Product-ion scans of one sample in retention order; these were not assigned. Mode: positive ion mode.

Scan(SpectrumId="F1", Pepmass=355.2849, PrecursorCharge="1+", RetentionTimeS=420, productMz=[67.055, 69.071, 81.071, 83.086, 95.086, 107.086, 109.102, 121.102, 123.117, 355.283], rel_int=[0.456, 0.420, 0.891, 0.379, 0.943, 0.294, 0.670, 0.458, 0.313, 1.000])

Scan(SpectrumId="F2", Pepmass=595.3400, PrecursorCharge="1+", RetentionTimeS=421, productMz=[261.079, 262.086, 280.097, 281.105, 294.077, 449.236, 450.240, 451.252, 465.268, 467.283], rel_int=[0.162, 0.253, 0.187, 0.165, 0.478, 0.692, 0.207, 0.249, 0.319, 1.000])

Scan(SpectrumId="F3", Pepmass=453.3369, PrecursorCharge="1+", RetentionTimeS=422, productMz=[163.112, 175.112, 189.164, 205.159, 215.143, 229.159, 233.154, 247.169, 435.326, 453.339], rel_int=[0.353, 0.215, 0.168, 1.000, 0.383, 0.904, 0.690, 0.256, 0.381, 0.182])

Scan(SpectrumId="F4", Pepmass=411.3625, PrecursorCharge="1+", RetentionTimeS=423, productMz=[81.070, 95.086, 107.086, 109.102, 121.101, 135.117, 149.133, 163.148, 175.148, 189.164], rel_int=[0.396, 1.000, 0.564, 0.531, 0.625, 0.395, 0.444, 0.800, 0.290, 0.379])

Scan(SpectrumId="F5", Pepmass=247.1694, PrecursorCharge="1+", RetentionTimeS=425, productMz=[105.070, 107.086, 133.101, 145.101, 159.117, 161.132, 201.164, 202.167, 219.174, 247.169], rel_int=[0.036, 0.037, 0.148, 0.089, 0.047, 0.042, 1.000, 0.112, 0.046, 0.061])

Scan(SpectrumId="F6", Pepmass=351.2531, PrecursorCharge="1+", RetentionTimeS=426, productMz=[93.070, 105.070, 107.086, 109.101, 121.065, 133.101, 135.117, 161.096, 179.107, 180.110], rel_int=[0.217, 0.058, 0.418, 0.055, 0.147, 0.573, 0.263, 0.521, 1.000, 0.059])

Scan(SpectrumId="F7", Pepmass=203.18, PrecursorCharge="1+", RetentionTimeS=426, productMz=[95.086, 105.070, 107.086, 109.102, 119.086, 121.102, 133.101, 147.117, 161.133, 203.180], rel_int=[0.310, 0.280, 0.145, 0.214, 0.366, 0.120, 0.917, 0.557, 0.338, 1.000])

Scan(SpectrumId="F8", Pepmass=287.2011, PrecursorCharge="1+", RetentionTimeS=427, productMz=[95.086, 119.086, 145.102, 171.117, 173.133, 185.133, 187.149, 241.196, 242.199, 287.201], rel_int=[0.080, 0.090, 0.087, 0.195, 0.192, 0.103, 0.346, 1.000, 0.096, 0.175])

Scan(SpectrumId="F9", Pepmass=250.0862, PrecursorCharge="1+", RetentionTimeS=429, productMz=[104.050, 105.034, 189.164, 203.073, 204.081, 205.085, 222.091, 232.075, 233.079, 250.086], rel_int=[0.033, 0.476, 0.030, 0.027, 0.427, 0.038, 0.048, 1.000, 0.101, 0.145])

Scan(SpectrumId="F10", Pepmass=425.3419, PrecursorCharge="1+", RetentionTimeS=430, productMz=[81.070, 95.086, 107.086, 109.102, 121.101, 123.117, 133.101, 135.117, 147.117, 189.164], rel_int=[0.431, 1.000, 0.562, 0.657, 0.561, 0.343, 0.349, 0.363, 0.401, 0.356])

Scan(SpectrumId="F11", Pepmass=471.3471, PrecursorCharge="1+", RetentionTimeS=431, productMz=[95.086, 123.117, 366.291, 367.299, 383.331, 384.335, 425.341, 435.326, 453.336, 454.340], rel_int=[0.142, 0.092, 0.093, 0.123, 0.685, 0.137, 0.305, 0.152, 1.000, 0.203])

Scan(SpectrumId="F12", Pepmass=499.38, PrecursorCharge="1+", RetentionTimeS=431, productMz=[81.070, 95.086, 107.086, 109.102, 119.086, 121.101, 123.117, 133.101, 135.117, 189.164], rel_int=[0.366, 0.833, 0.460, 1.000, 0.458, 0.512, 0.726, 0.351, 0.398, 0.441])

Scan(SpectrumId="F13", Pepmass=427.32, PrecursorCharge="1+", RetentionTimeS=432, productMz=[57.071, 69.071, 81.070, 83.086, 95.086, 107.086, 109.102, 121.102, 135.117, 381.316], rel_int=[0.206, 1.000, 0.197, 0.276, 0.280, 0.187, 0.222, 0.166, 0.162, 0.336])

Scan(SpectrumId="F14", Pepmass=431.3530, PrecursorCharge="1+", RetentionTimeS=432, productMz=[81.071, 95.086, 107.086, 109.102, 121.102, 135.117, 137.133, 149.132, 177.164, 311.295], rel_int=[0.490, 1.000, 0.609, 0.826, 0.646, 0.522, 0.361, 0.343, 0.581, 0.768])

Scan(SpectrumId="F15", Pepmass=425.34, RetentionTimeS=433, productMz=[69.071, 81.070, 95.086, 107.086, 109.101, 121.101, 135.117, 147.117, 161.132, 219.174], rel_int=[0.418, 0.426, 1.000, 0.641, 0.794, 0.655, 0.471, 0.407, 0.436, 0.701])

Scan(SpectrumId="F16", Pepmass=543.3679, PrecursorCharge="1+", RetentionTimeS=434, productMz=[95.086, 107.086, 109.101, 121.101, 135.117, 175.148, 177.127, 191.143, 191.179, 219.138], rel_int=[0.464, 1.000, 0.346, 0.979, 0.537, 0.587, 0.538, 0.527, 0.744, 0.353])

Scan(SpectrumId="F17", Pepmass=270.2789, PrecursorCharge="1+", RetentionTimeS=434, productMz=[57.071, 69.070, 71.086, 72.089, 81.070, 102.092, 109.101, 158.154, 159.157, 270.279], rel_int=[0.867, 0.034, 0.970, 0.031, 0.023, 0.023, 0.022, 1.000, 0.055, 0.934])

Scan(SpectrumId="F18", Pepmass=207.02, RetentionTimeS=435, productMz=[64.085, 95.086, 111.081, 115.964, 116.973, 119.086, 123.081, 133.975, 184.001, 189.164], rel_int=[0.027, 0.027, 0.144, 1.000, 0.031, 0.021, 0.030, 0.176, 0.030, 0.033])

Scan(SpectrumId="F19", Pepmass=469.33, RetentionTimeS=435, productMz=[69.070, 81.070, 95.086, 107.086, 109.101, 121.101, 135.117, 423.326, 424.330, 433.309], rel_int=[0.199, 0.224, 0.485, 0.258, 0.264, 0.227, 0.180, 1.000, 0.179, 0.251])

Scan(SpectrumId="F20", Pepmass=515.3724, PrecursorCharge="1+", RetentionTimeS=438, productMz=[95.086, 121.101, 135.117, 147.117, 189.164, 191.179, 201.163, 203.179, 205.159, 469.367], rel_int=[0.536, 0.419, 0.453, 0.367, 1.000, 0.542, 0.702, 0.483, 0.360, 0.791])

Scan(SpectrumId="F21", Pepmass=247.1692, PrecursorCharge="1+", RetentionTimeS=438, productMz=[81.070, 95.086, 107.086, 121.101, 133.101, 135.117, 145.101, 201.164, 202.167, 247.169], rel_int=[0.070, 0.074, 0.082, 0.075, 0.142, 0.069, 0.083, 1.000, 0.117, 0.070])

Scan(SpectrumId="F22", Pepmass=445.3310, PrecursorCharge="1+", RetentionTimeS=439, productMz=[57.071, 69.070, 81.070, 83.086, 95.086, 107.086, 109.101, 121.101, 133.101, 145.101], rel_int=[0.253, 1.000, 0.271, 0.299, 0.312, 0.260, 0.199, 0.202, 0.224, 0.190])

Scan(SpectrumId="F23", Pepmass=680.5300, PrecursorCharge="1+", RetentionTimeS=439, productMz=[166.098, 192.113, 280.165, 281.169, 607.467, 608.469, 633.482, 634.485, 647.498, 680.527], rel_int=[0.123, 0.141, 0.207, 0.150, 0.238, 0.126, 0.872, 0.419, 0.099, 1.000])

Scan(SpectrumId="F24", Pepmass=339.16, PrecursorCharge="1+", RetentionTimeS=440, productMz=[159.011, 169.032, 171.011, 172.991, 173.027, 176.985, 187.006, 191.001, 205.016, 227.037], rel_int=[0.234, 0.228, 0.232, 0.425, 0.218, 0.607, 0.472, 1.000, 0.234, 0.221])

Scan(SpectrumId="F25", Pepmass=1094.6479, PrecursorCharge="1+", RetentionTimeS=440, productMz=[621.396, 780.427, 893.512, 1006.599, 1022.627, 1050.623, 1051.624, 1066.652, 1076.634, 1094.647], rel_int=[0.155, 0.124, 0.188, 0.137, 0.385, 0.704, 0.198, 0.226, 0.140, 1.000])

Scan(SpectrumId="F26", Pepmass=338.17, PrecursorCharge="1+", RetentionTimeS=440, productMz=[157.016, 167.036, 169.016, 170.995, 174.990, 185.011, 189.005, 191.001, 203.021, 225.042], rel_int=[0.229, 0.251, 0.254, 0.488, 0.659, 0.521, 1.000, 0.371, 0.235, 0.233])

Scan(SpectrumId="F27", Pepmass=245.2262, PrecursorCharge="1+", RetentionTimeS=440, productMz=[81.070, 95.086, 105.070, 119.086, 121.101, 133.101, 147.117, 161.132, 175.148, 245.226], rel_int=[0.449, 0.653, 0.409, 0.597, 0.493, 0.808, 0.745, 0.611, 0.482, 1.000])

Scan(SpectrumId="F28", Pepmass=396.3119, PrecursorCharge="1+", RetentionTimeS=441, productMz=[57.071, 69.071, 81.071, 83.086, 98.061, 98.097, 99.045, 140.071, 348.291, 378.301], rel_int=[0.211, 1.000, 0.200, 0.313, 0.205, 0.177, 0.372, 0.377, 0.240, 0.912])

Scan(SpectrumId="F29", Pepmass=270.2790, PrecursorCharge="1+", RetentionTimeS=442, productMz=[57.071, 69.071, 71.086, 74.061, 85.102, 88.076, 102.092, 116.107, 158.154, 270.279], rel_int=[0.115, 0.026, 0.077, 0.034, 0.025, 0.148, 0.106, 0.038, 0.043, 1.000])

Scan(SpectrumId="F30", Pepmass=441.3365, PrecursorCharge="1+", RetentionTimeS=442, productMz=[81.071, 95.086, 107.086, 109.102, 121.102, 123.117, 133.101, 135.117, 147.117, 177.164], rel_int=[0.465, 1.000, 0.540, 0.888, 0.727, 0.339, 0.416, 0.446, 0.341, 0.415])

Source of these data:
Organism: Euphorbiaceae
Acquired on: Q-Exactive Plus
Preparation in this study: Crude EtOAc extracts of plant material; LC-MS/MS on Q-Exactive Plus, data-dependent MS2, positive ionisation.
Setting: New Caledonia
Extract: ethyl acetate
Method: Q-Exactive Plus, ddMS2, positive mode
Material: plant crude extract
Project: New Caledonian Euphorbiaceae part2
